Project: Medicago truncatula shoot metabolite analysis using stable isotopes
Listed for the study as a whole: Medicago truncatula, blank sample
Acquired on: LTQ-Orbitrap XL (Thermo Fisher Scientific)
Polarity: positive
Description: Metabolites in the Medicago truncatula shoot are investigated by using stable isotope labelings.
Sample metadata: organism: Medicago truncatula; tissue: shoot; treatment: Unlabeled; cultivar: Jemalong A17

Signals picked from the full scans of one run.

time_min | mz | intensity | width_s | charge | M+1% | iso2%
48.75 | 798.611 | 1.9e5 | 78 | 1 | 55 | 16
48.86 | 850.569 | 1.4e5 | 13 | 1 | 52 | -
48.92 | 284.295 | 5.0e5 | 29 | 1 | 18 | -
49.03 | 391.285 | 2.1e5 | 46 | 1 | 30 | -
49.06 | 784.478 | 3.6e5 | 33 | 1 | 45 | 12
49.17 | 915.606 | 1.4e5 | 47 | 1 | 47 | 16
49.17 | 573.489 | 1.3e5 | 53 | 1 | 42 | -
49.17 | 335.259 | 1.2e5 | 59 | - | - | -
49.20 | 753.553 | 4.0e5 | 47 | 1 | 47 | 10
49.20 | 106.741 | 1.6e5 | 53 | - | - | -
49.20 | 313.274 | 1.3e5 | 49 | 1 | 22 | -
49.34 | 310.311 | 4.5e5 | 29 | 1 | 20 | -
49.48 | 409.275 | 3.7e5 | 12 | 1 | 29 | 4
49.48 | 489.228 | 1.6e5 | 10 | 1 | 26 | -
49.48 | 562.317 | 9.9e4 | 10 | 1 | 40 | -
49.57 | 686.522 | 6.7e5 | 28 | 1 | 42 | 9
49.57 | 731.580 | 2.4e5 | 26 | 1 | 40 | 10
49.68 | 848.554 | 1.7e5 | 16 | 1 | 54 | 13
49.78 | 561.391 | 1.2e5 | 44 | - | - | -
49.81 | 534.363 | 2.6e5 | 42 | - | - | -
49.81 | 617.511 | 1.2e5 | 64 | 1 | 45 | -
49.81 | 487.298 | 1.1e5 | 38 | 1 | 34 | -
49.84 | 337.144 | 1.6e5 | 14 | 1 | 13 | -
49.88 | 674.319 | 4.5e5 | 12 | 1 | 37 | 8
49.91 | 560.388 | 3.9e5 | 42 | - | - | -
49.91 | 986.680 | 3.0e5 | 38 | 1 | 49 | 19
49.91 | 958.649 | 1.5e5 | 36 | 1 | 51 | -
49.94 | 963.604 | 1.3e5 | 36 | 1 | 52 | 19
49.98 | 615.406 | 1.4e5 | 22 | 1 | 41 | -
50.01 | 617.422 | 1.8e5 | 26 | 1 | 43 | 9
50.01 | 577.414 | 1.4e5 | 44 | - | - | -
50.04 | 599.411 | 2.1e5 | 31 | 1 | 43 | 9
50.17 | 730.247 | 2.3e5 | 29 | 1 | 46 | 35
50.27 | 777.553 | 1.8e5 | 44 | 1 | 55 | 15
50.43 | 1014.639 | 1.4e5 | 20 | 1 | 59 | 23
50.43 | 462.443 | 1.1e5 | 32 | 1 | 33 | -
50.47 | 710.493 | 1.1e5 | 42 | - | - | -
50.53 | 504.406 | 2.6e5 | 20 | 1 | 31 | -
50.57 | 939.551 | 2.5e5 | 33 | 1 | 76 | 22
50.57 | 441.337 | 1.3e5 | 22 | 1 | 25 | -
